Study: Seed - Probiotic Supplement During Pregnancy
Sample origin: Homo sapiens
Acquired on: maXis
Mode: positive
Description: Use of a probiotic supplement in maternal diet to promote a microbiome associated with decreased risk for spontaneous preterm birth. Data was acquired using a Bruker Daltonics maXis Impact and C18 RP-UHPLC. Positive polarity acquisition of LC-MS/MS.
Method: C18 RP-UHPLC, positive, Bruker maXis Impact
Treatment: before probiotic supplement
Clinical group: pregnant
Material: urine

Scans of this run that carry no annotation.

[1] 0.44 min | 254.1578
195.114=1000, 167.118=280, 125.071=157, 254.158=157, 196.117=112, 98.061=84, 194.131=40, 212.140=39, 149.108=36, 83.060=34, 84.081=31, 168.121=31

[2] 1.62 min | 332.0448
145.028=1000, 177.055=865, 149.060=309, 117.034=193, 146.032=141, 178.060=86, 89.040=52, 167.117=45, 153.061=43, 150.064=42, 86.097=42

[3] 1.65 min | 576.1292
236.024=1000, 397.071=993, 218.013=908, 254.035=831, 415.081=754, 192.034=446, 174.023=390, 327.102=355, 210.044=294, 398.074=219, 309.091=211, 345.112=204, 416.084=164, 272.045=138, 353.082=130, 237.027=128, 228.055=117, 371.091=99, 219.017=89, 255.038=76, 328.105=69, 105.034=69, 358.060=66, 399.074=48, 310.095=40, 193.036=37, 417.084=36, 340.050=36

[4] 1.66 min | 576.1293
236.024=1000, 218.013=927, 397.071=836, 254.034=750, 415.081=650, 192.034=456, 174.023=416, 210.044=361, 327.102=357, 309.091=196, 398.074=177, 345.112=167, 416.085=150, 228.055=130, 272.044=111, 353.080=107, 219.016=103, 255.037=88, 237.027=86, 371.092=81, 105.034=76, 328.107=70, 358.060=57, 346.116=48, 193.037=43, 340.051=43, 175.026=42, 310.095=39

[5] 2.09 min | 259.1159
259.116=1000, 199.031=179, 181.017=166, 84.081=152, 129.103=113, 189.126=63, 235.051=60, 151.126=56, 200.034=52, 163.005=49, 154.126=49, 168.140=49

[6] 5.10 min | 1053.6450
285.259=1000, 286.262=226, 303.270=147, 557.344=104, 237.073=70, 177.041=60, 461.291=54, 159.030=39, 558.345=38, 304.272=36, 141.019=36, 438.299=34, 558.246=31

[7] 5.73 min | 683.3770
255.212=1000, 449.256=577, 273.221=462, 623.341=287, 624.338=159, 256.214=145, 450.252=144, 429.294=114, 411.296=99, 430.302=82, 274.229=79, 625.355=56, 412.297=48, 255.179=46, 447.316=45, 431.238=41

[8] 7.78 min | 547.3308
375.175=1000, 431.235=415, 319.111=339, 376.177=206, 487.301=160, 432.242=124, 263.048=111, 509.284=95, 488.307=36, 393.183=31

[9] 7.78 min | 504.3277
375.175=1000, 431.234=361, 319.113=323, 376.174=193, 487.297=120, 432.237=107, 263.046=87, 453.212=66, 320.115=51

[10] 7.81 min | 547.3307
375.173=1000, 319.110=351, 431.234=256, 376.177=156, 509.278=98, 487.300=96, 320.110=87, 263.047=61, 432.236=57, 488.292=35

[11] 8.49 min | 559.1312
559.130=1000, 559.417=30

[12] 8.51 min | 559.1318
559.132=1000
